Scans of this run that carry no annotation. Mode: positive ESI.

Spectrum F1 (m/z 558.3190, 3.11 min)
514.3276;1000  185.0775;703  515.3311;335  127.0061;281  186.0837;209  516.3298;89
453.2349;88  512.3115;85  437.2408;65  145.0186;57  496.3156;41  230.0788;41
184.0534;39  558.3238;38  454.2401;28  541.3593;25  127.0972;25  187.0814;24
419.2298;22  125.9977;21  438.2446;21

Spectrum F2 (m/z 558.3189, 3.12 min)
514.3274;1000  185.0776;798  515.3304;325  127.0061;313  186.0841;220  453.2371;114
516.3301;102  512.3113;91  437.2404;73  145.0185;72  230.0781;49  184.0534;48
187.0757;39  496.3160;33  513.3169;30  438.2438;26  454.2409;26  125.9982;24
419.2308;24  128.0091;22  171.0014;22  556.3159;20

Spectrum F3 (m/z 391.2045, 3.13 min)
184.0526;1000  185.0774;454  104.0780;232  127.0061;221  186.0843;197  86.0649;80
124.9736;78  369.2057;53  125.9979;37  212.1088;32  100.0833;28  389.2031;28
230.0778;27  201.0506;26  187.0778;25  243.1190;23  166.0327;22  138.0285;21
389.2379;21

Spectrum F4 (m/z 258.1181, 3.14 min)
152.0832;1000  194.0977;766  166.1005;417  152.0470;299  148.0878;280  106.0363;180
82.0340;164  83.0179;127  111.0159;121  124.9725;107  153.0876;103  212.1092;97
195.0995;89  180.0447;87  86.0656;84  127.0055;73  110.0307;72  104.0773;71
140.0819;70  107.0566;70  138.0672;69  124.0854;69  108.0515;68  168.1156;65
109.0486;65  119.0581;64  128.0443;62  129.0300;62  211.0685;60  112.0218;60
112.0466;58  121.0744;56  180.0831;55  124.0488;53  131.0593;52  105.0412;52

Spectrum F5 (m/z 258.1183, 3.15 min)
152.0835;1000  194.0974;728  148.0879;317  166.1003;302  152.0467;220  106.0362;184
111.0149;118  82.0337;116  212.1093;105  153.0872;96  110.0318;82  83.0169;75
84.0483;65  129.0292;60  168.1158;58  180.0448;57  195.1015;56  86.0645;52
134.0710;49  93.0388;48  124.0485;48  140.0808;47  108.0525;44  112.0226;44
133.0642;43  136.0490;43  124.9720;42  112.0471;41  122.0694;41  258.1166;37
169.0487;36  128.0449;35  149.0911;35  124.0121;35  95.0545;35  138.0673;34

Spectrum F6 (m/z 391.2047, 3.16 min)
184.0529;1000  104.0781;276  185.0773;231  127.0064;215  186.0840;161  124.9725;80
212.1096;76  86.0653;71  138.0289;58  149.0510;51  389.1968;51  154.9876;50
369.2068;50  120.0546;48  139.0864;47  166.0300;45  167.1319;41  371.1898;40
259.1320;37  201.0493;36  329.1758;35  373.1668;34  125.9980;33  202.0685;33
373.2131;32  187.0866;31  368.1991;30  193.1031;30  374.2093;28  88.0092;27
182.0964;27  188.0521;27  199.1609;27  130.0395;27  144.0398;25  345.1604;24

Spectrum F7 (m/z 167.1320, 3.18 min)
167.1320;1000  96.0381;540  140.0246;288  109.0476;278  95.0308;149  110.0548;104
113.0107;56  91.0242;46  84.9277;45  97.0436;45  83.0297;37  125.0799;27
141.0241;27  103.0250;26  120.0518;21  81.0122;21  105.0173;18  67.0193;16
139.0146;15  114.0071;14  124.0613;14  145.0731;13  123.0352;13  102.9398;13
165.1196;12  111.0562;12  126.0989;12  84.0480;11  151.0999;11

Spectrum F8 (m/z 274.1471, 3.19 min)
184.0529;1000  104.0783;712  86.0652;610  262.2026;512  166.1001;502  124.9735;450
208.1142;401  179.1090;343  257.1242;304  226.1257;288  100.0823;281  128.0453;278
141.1022;255  220.1506;229  274.1481;228  272.0793;199  136.0380;186  166.0397;180
146.0928;172  123.0173;167  95.0557;157  180.1152;148  212.1129;148  84.0131;146
122.0334;142  195.1194;141  227.0664;141  119.0582;128  232.1642;126  226.0710;123
139.0858;122  272.1324;121  258.1249;119  155.0827;113  192.1178;109  98.9553;109

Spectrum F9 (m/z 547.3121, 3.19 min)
184.0530;1000  488.2361;651  364.2391;384  290.1978;271  104.0778;248  489.2385;182
308.2093;135  185.0772;134  547.3093;131  462.2187;128  444.2082;124  302.0877;102
365.2466;96  545.2996;95  487.2538;84  185.0580;73  382.2517;71  544.3550;66
291.1985;64  529.2978;54  463.2234;53  124.9740;52  275.1466;45  504.2820;42
169.1111;41  445.2149;41  544.3143;40  490.2437;39  86.0652;39  501.3112;37
186.0869;35  197.1090;35  527.2612;33  146.0923;32  253.1299;31  363.2555;31

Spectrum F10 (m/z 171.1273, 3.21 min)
72.0110;1000  83.0542;268  171.1274;241  89.0393;120  73.0153;42  84.0572;22
128.0368;22  67.0197;21  109.0738;20

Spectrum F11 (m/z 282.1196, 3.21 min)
191.1343;1000  228.0848;700  200.0876;559  158.0370;523  233.1477;479  246.0963;389
280.1778;318  262.1652;312  218.0999;233  132.0190;226  251.1592;188  120.0541;169
234.1658;163  190.1022;158  130.0390;152  149.0473;150  192.1373;135  122.0343;122
121.0493;119  109.0467;99  162.0324;91  110.0532;88  202.1039;88  176.0486;87
263.1648;86  133.0262;81  179.1097;76  229.0873;75  172.0536;69  149.0239;67
265.1758;66  264.1070;64  165.1144;63  205.1499;62  146.0358;62  201.0918;61

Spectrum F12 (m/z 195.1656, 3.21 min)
195.1656;1000  152.1074;919  109.0476;698  193.1494;160  165.1154;132  148.9992;109
151.0991;95  137.0826;71  153.1112;70  139.0960;62  166.1211;61  136.0744;58
81.0376;49  123.0655;44  108.0377;41  121.0068;41  110.0500;41  151.0593;37
135.0642;37  95.0560;32  95.0198;31  122.0557;31  137.0480;31  180.1395;30
121.0488;30  154.1006;28  123.0506;27  179.1345;25  149.0850;24  105.0424;22
125.0798;22  97.0360;22  98.0308;21  93.0399;20  94.0346;20  79.0222;19

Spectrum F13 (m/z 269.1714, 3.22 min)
219.1312;1000  135.0297;939  237.1436;887  177.1176;613  267.1926;361  107.0320;334
213.0605;311  249.1808;281  153.0422;165  136.0347;151  269.1708;141  220.1349;131
95.0295;108  238.1454;96  181.1488;95  121.0492;93  165.1165;89  221.1829;85
178.1217;79  135.0653;73  151.0989;67  153.1146;64  214.0651;60  149.0470;51
191.1335;50  127.0063;50  250.1828;48  108.0373;47  207.1668;45  154.0479;42
138.0907;36  152.1071;36  109.0451;35  166.1211;33  267.1563;33  251.1955;32

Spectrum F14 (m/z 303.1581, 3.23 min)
158.0370;1000  130.0389;376  257.1494;323  160.0530;176  132.0182;166  303.1578;115
158.0949;114  159.0409;81  146.0364;79  175.0650;66  301.1797;55  258.1525;53
170.0956;48  132.0545;48  157.0526;43  124.0855;37  153.1155;37  176.0497;33
126.1008;32  112.0839;30  131.0431;30  148.0519;26  204.0454;25  143.0368;23
186.0359;23  144.0564;21  100.0829;20  214.1053;20

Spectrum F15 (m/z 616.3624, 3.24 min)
572.3720;1000  185.0778;590  573.3745;382  186.0840;181  127.0064;138  574.3721;106
495.2849;84  184.0532;74  219.0627;57  230.0796;54  554.3603;49  616.3594;38
496.2881;27  145.0190;26  187.0788;24  477.2744;23  369.2161;20

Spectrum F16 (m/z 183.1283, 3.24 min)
72.0472;1000  91.0245;161  123.0532;110  79.0229;88  111.0521;65  95.0546;62
163.1090;61  110.0555;55  128.9976;45  98.9538;42  124.9902;40  124.0578;39
73.0506;37  83.0146;36  81.0393;36  95.0209;33  124.9740;32  168.0675;32
165.1169;32  77.0043;31  84.0492;30  67.0215;30  139.0612;30  181.1559;30
93.0400;30  139.0994;29  68.9992;29  115.0282;29  148.0803;29  108.9691;28
92.0268;27  106.9855;27  153.0406;27  72.9917;26  155.0661;26  139.0130;24

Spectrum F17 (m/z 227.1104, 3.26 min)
111.0157;1000  118.0369;422  83.0174;399  111.0520;368  161.0928;355  119.0411;354
93.0394;331  145.0767;312  153.1045;297  208.1875;279  163.0892;271  91.0235;253
135.0908;249  107.0561;242  121.0745;231  182.0628;230  167.0390;201  79.0215;199
132.0512;195  181.1020;167  189.0906;164  81.0376;155  165.1165;152  207.1667;146
117.0281;143  95.0193;139  105.0411;138  131.0453;136  137.0811;131  131.0587;128
130.0394;120  97.0344;115  108.0397;115  160.0889;111  109.0721;107  116.0795;106

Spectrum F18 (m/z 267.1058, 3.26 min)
151.0993;1000  150.0310;528  207.1672;358  249.1801;304  252.1313;288  149.0467;255
207.1064;251  195.0567;250  178.0288;241  267.1053;115  177.0441;114  235.1035;94
152.1038;92  221.1828;79  151.0371;75  139.0973;72  249.2164;71  237.1795;65
206.1218;59  181.1501;58  265.1776;55  196.0606;55  250.1812;51  253.1342;45
165.1167;44  179.1328;44  136.0374;42  127.0064;41  124.0857;40  208.1081;40
178.0565;39  265.2114;38  135.0305;36  138.0910;36  177.1163;35  208.1707;34

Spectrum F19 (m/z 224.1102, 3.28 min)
118.0378;1000  160.0888;567  131.0470;291  188.0862;260  117.0297;202  130.0391;155
91.0237;153  145.0636;142  106.0364;135  123.0644;126  132.0538;125  165.1177;109
144.0568;93  93.0275;86  109.0466;85  119.0427;83  120.0527;77  111.0160;73
116.0219;67  208.1874;66  105.0399;60  83.0174;57  193.1502;56  158.0731;55
137.0823;51  206.0997;47  167.0373;45  161.0927;41  139.0850;39  222.0733;37
146.0347;34  94.0342;34  207.1656;33  207.1329;32  128.0350;31  162.0705;31

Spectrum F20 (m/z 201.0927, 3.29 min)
95.0554;1000  93.0397;312  91.0240;276  109.0720;199  67.0208;174  137.0710;120
81.0376;111  119.0589;111  184.0917;106  79.0212;70  96.0595;61  71.0153;48
77.0047;45  146.0608;45  72.0473;41  95.0191;39  185.0962;38  117.0424;36
92.0259;34  157.0663;30  105.0415;29  158.0636;28  69.0004;28  118.0378;25
103.0261;23  143.0597;22  123.0529;21  131.0538;21  72.9968;20  80.0295;20

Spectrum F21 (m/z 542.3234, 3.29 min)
498.3326;1000  185.0776;706  499.3357;323  127.0061;225  186.0838;195  421.2457;108
500.3339;86  230.0789;49  480.3214;47  145.0185;44  249.1266;41  403.2341;35
422.2488;31  187.0762;29  542.3240;26  184.0696;26  125.9981;23  321.1522;22

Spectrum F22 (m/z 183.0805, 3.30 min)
95.0558;1000  91.0236;916  93.0391;381  119.0583;266  109.0734;255  67.0204;250
81.0376;243  181.1493;236  137.0694;182  147.0566;161  79.0216;157  77.0054;127
105.0412;104  105.0164;100  95.0213;96  117.0428;95  71.0144;92  127.0087;85
123.0563;71  96.0585;65  129.0448;64  109.0470;64  107.0568;59  107.0195;56
155.0362;49  165.0701;49  128.0357;49  121.0378;45  65.0047;44  138.0751;44
142.0531;44  167.0363;43  68.9979;40  167.0141;40  130.0428;40  108.0467;37

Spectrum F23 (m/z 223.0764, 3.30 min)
122.0569;1000  205.1506;922  193.1493;911  120.0529;909  137.0823;909  125.0810;793
221.1827;761  118.0388;738  204.1552;674  165.1158;668  163.0996;648  91.0232;616
221.1471;557  177.1176;502  138.0910;496  160.0916;478  95.0316;432  97.0346;429
136.0786;383  135.0697;348  148.0862;345  109.0468;332  106.0353;325  105.0407;298
121.0519;280  207.1303;280  107.0545;275  119.0594;274  164.0779;270  180.1040;266
123.0642;265  130.0387;256  131.0479;254  124.0723;248  117.0310;246  81.0380;243

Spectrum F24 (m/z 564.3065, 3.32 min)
477.2352;1000  461.2397;374  478.2384;291  184.0531;219  564.3055;211  335.2092;166
462.2427;105  479.2372;72  505.2313;51  164.9870;48  104.0780;47  336.2126;37
317.1974;37  207.0620;36  148.9907;36  163.9782;27  463.2403;26  550.3120;23
520.3154;23

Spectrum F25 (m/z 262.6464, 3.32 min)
127.0062;1000  186.0851;452  230.0780;193  249.1272;153  124.9901;145  109.0729;119
185.0771;119  115.0119;105  159.0688;104  145.0516;86  81.0372;86  93.0398;86
107.0567;84  163.0893;80  204.1085;78  191.0434;77  191.0809;76  91.0234;71
121.0735;71  145.0767;69  120.0551;64  135.0901;63  95.0554;61  130.0386;59
217.1447;59  128.0085;58  170.9989;56  216.1047;55  245.1471;53  145.0186;53
202.0694;51  222.1302;51  131.0584;50  218.1017;49  119.0584;48  147.0936;47

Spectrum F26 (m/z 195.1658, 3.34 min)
195.1659;1000  152.1072;393  138.0900;231  153.1138;131  179.1333;126  95.0304;115
123.0649;94  180.1405;83  109.0477;51  139.0968;45  96.0376;40  151.0990;39
165.1161;29  125.0803;25  137.0813;15  124.0706;10  110.0538;9  154.1183;9
181.1422;8

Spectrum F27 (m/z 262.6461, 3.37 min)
127.0061;1000  261.0870;965  186.0854;444  230.0782;172  249.1269;163  232.0432;114
124.9906;110  185.0781;93  109.0739;90  81.0376;79  145.0512;75  128.0080;58
91.0238;57  248.1536;56  120.0529;52  125.9992;51  105.0409;50  187.0889;47
119.0575;47  147.0927;47  93.0400;45  123.0899;44  135.0905;43  171.0008;43
244.1268;42  151.0891;41  217.0211;40  95.0258;40  121.0735;40  79.0217;40
83.0541;38  152.9875;37  144.0208;36  215.1363;35  67.0193;35  245.1474;34

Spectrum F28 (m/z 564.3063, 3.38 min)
477.2350;1000  184.0528;712  461.2399;375  478.2383;285  335.2092;204  564.3061;192
104.0781;162  462.2439;116  475.2200;71  479.2370;70  505.2295;67  164.9874;65
336.2132;60  550.3129;59  148.9896;37  463.2391;33  207.0610;32  459.2267;32
562.2918;31  532.3035;29  185.0566;24  520.3154;24  195.0802;22  86.0649;21
163.9806;20  124.9743;20

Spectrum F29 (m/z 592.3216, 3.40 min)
533.2458;1000  534.2496;313  409.2496;302  104.0779;280  592.3212;249  346.2486;217
184.0530;209  531.2307;179  410.2540;67  507.2293;63  347.2518;61  146.9578;58
535.2532;56  590.3073;55  532.2332;51  351.2041;51  407.2340;50  349.1883;48
86.0648;44  489.2199;37  471.2094;35  293.2005;31  328.2389;28  186.0854;27
155.0840;27  589.3339;25  142.0987;25  185.0782;25  508.2339;24  453.1958;24
160.1103;23  311.2111;22  232.1367;21  234.0938;21

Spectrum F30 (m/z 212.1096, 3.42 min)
84.0128;1000  114.0269;655  166.0996;419  108.0522;410  138.1028;364  100.0830;335
184.1127;331  86.0282;302  83.0539;301  96.0138;279  68.0156;224  84.9966;217
198.1084;137  81.0375;135  91.0226;130  96.0498;110  93.0285;107  82.0326;77
199.1152;70  138.0499;68  180.1151;65  124.0511;64  122.0721;62  98.0286;58
137.0473;58  105.0401;53  151.0973;52  79.0220;48  126.0643;46  136.0871;46
69.0356;46  152.0824;46  102.0256;43  109.0382;42  110.0680;41  110.0313;41

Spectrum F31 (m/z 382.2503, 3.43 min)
382.2516;1000  290.1994;721  184.0531;260  365.2714;211  308.2093;125  185.0770;121
291.2003;120  380.2404;107  365.2340;104  366.2531;87  363.2208;82  186.0845;78
364.2375;78  127.0062;76  262.2011;73  363.2528;69  289.2167;55  142.0617;53
104.0784;52  380.2000;51  109.0728;50  151.0955;49  305.2459;49  105.0407;49
86.0637;47  95.0550;45  347.2613;45  157.0775;45  209.1087;44  349.2362;44
309.2155;44  179.1061;42  249.0913;41  221.1468;40  249.1426;40  165.1128;38

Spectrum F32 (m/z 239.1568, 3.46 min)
179.1333;1000  221.1478;489  239.1586;176  95.0304;156  182.0509;113  180.1368;106
193.1489;66  222.1501;54  177.1180;50  221.1845;38  109.0477;35  137.0820;34
155.0374;34  175.1144;31  237.1790;29  151.0980;24  219.1313;24  141.0200;22
107.0309;22  123.0551;22  97.0351;21

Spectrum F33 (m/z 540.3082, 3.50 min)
437.2411;1000  496.3164;671  498.3305;297  438.2448;293  127.0060;267  497.3206;210
185.0774;182  145.0186;138  419.2306;135  439.2430;80  211.1144;80  186.0853;75
293.1986;73  184.0536;73  499.3343;67  481.2316;64  139.0865;60  421.2443;58
193.1025;51  453.2366;47  478.3046;39  151.0093;36  420.2353;36  540.3083;31
321.1525;30  155.0839;24  337.1486;23  327.1674;22

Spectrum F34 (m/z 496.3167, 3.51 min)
496.3164;1000  169.0448;703  183.0617;542  168.0370;320  184.0650;206  494.3178;143
481.2934;91  170.0485;89  476.3080;86  182.0540;68  185.0748;68  137.9995;50
391.2527;49  437.2418;45  463.2826;44  477.3085;39  109.0476;37  249.0942;36
167.0302;32  136.9919;30  171.0422;30  127.0047;27  479.3114;27  219.1676;27
482.2982;25  186.0852;25  109.0725;19  464.2846;18  254.1601;18  493.3063;18
165.1108;17  419.2283;17  110.0539;17  124.9731;16  126.0107;16  156.0531;15

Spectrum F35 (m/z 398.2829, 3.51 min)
398.2830;1000  379.2878;206  396.2537;129  294.2308;108  184.0528;86  380.2864;75
319.2626;67  395.2809;46  237.1789;40  361.2758;36  284.1706;34  276.2166;33
185.0763;33  295.2324;31  148.0520;24  210.1316;22  282.1543;21  312.2413;20
281.1716;19  186.0808;19  378.2710;18  283.1576;18  196.1143;17  377.2687;17
317.2838;17  185.0556;17  125.0718;17  267.1571;16  335.2235;16  320.2672;15
137.0803;15  364.2361;14  381.2899;14  166.0616;14  131.0592;13  163.0896;13

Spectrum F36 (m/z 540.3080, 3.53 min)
437.2419;1000  498.3317;943  496.3170;767  127.0063;516  497.3192;278  185.0779;276
184.0530;274  438.2453;274  499.3353;237  421.2450;214  297.1554;191  145.0193;172
186.0842;139  419.2286;93  439.2439;87  249.1270;83  321.1502;78  293.2004;78
538.3474;72  494.3007;71  403.2343;67  540.3149;65  435.2255;59  453.2375;57
211.1143;55  538.3137;53  537.3203;47  193.1012;47  230.0783;46  480.3202;45
298.1574;42  500.3364;42  422.2482;36  481.2342;35  295.1402;35  151.0091;32

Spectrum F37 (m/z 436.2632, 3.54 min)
124.0125;1000  184.0529;372  185.0775;124  418.2990;117  125.0696;116  333.2433;100
125.0154;85  97.0710;74  127.0236;73  417.2701;68  382.1930;53  186.0829;51
107.0564;50  171.0813;49  419.2984;48  400.2059;44  421.2658;44  133.0751;42
127.0064;41  124.9731;36  93.0395;36  434.2827;35  83.0536;34  389.2728;33
209.1810;32  237.1433;31  135.0908;30  389.2369;30  407.2493;30  391.2541;29
95.0550;28  344.2123;28  135.0547;27  123.0286;27  418.2198;27  163.0917;25

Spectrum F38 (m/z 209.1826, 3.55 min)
209.1829;1000  166.1241;495  109.0479;354  152.1073;182  167.1290;70  165.1154;45
179.1338;44  153.1147;44  123.0646;43  110.0537;41  126.1016;26  207.1663;21
139.0987;19  151.0980;18  137.0818;15  84.0486;12  180.1387;11  136.0754;11

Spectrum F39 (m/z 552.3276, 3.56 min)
184.0528;1000  104.0779;160  534.3169;131  516.3055;81  552.3295;64  185.0565;59
535.3210;35  512.3486;33  124.9734;33  86.0651;25  517.3094;24

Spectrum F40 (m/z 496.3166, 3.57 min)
496.3167;1000  169.0445;522  168.0366;272  183.0618;231  184.0536;229  481.2935;147
170.0499;90  463.2838;81  167.0281;74  185.0747;58  254.1607;51  482.2943;51
137.9996;50  494.3114;46  136.9924;43  464.2821;32  163.1264;31  109.0476;30
493.2985;29  186.0838;27  479.2730;25  182.0535;25  127.0060;24  151.0899;23
393.2097;22  292.1862;22  327.1733;21  466.2825;21  156.0525;20  137.0698;19
462.2760;19  394.2128;18  171.0429;18  277.2021;18  477.3238;18  165.1054;18

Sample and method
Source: Amanita protecta
Mass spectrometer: impact HD
Run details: material: mushroom fruiting body tissue; extract: methanol; setting: wild collected, mushroom festival, rural
Dataset: Mount Pisgah Mushrooms 2019 Samples
Tags: Mushrooms, Mount Pisgah
